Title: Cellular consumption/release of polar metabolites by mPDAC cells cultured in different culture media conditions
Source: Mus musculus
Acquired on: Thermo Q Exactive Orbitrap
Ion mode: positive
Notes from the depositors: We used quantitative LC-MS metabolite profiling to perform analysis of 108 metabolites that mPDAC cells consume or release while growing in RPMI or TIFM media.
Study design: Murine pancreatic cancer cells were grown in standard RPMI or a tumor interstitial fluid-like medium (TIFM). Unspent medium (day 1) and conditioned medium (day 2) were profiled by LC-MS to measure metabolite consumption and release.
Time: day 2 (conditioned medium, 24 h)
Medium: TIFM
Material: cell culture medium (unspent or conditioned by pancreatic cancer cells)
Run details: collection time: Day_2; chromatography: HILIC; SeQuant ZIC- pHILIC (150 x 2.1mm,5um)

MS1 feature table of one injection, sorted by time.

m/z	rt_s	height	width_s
179.950	647	1.3e5	15
298.053	648	7.0e5	17
300.188	648	6.2e5	13
285.169	648	5.4e5	11
112.157	648	3.8e5	19
865.320	648	3.3e5	15
88.776	648	1.6e5	27
140.854	648	1.5e5	9
74.217	648	1.3e5	14
70.637	648	1.3e5	17
255.147	649	8.1e5	14
662.505	649	3.2e5	15
271.387	649	2.4e5	7
290.021	649	2.1e5	8
237.997	649	2.1e5	7
264.963	649	1.8e5	21
71.804	649	1.8e5	20
85.203	649	1.8e5	11
132.102	649	1.7e5	18
313.177	649	1.7e5	40
341.012	649	1.6e5	11
74.218	649	1.5e5	13
85.206	649	1.4e5	13
72.699	649	1.0e5	9
286.153	651	6.0e5	21
234.078	651	5.7e5	54
753.789	651	2.3e5	8
98.953	651	2.0e5	12
384.583	651	1.9e5	9
197.557	651	1.9e5	20
94.785	651	1.8e5	26
98.002	651	1.8e5	19
178.092	651	1.7e5	19
360.173	651	1.7e5	26
146.713	651	1.7e5	24
169.844	651	1.4e5	14
77.766	651	1.4e5	11
96.145	651	1.4e5	23
74.233	651	1.1e5	14
148.114	652	3.7e5	24
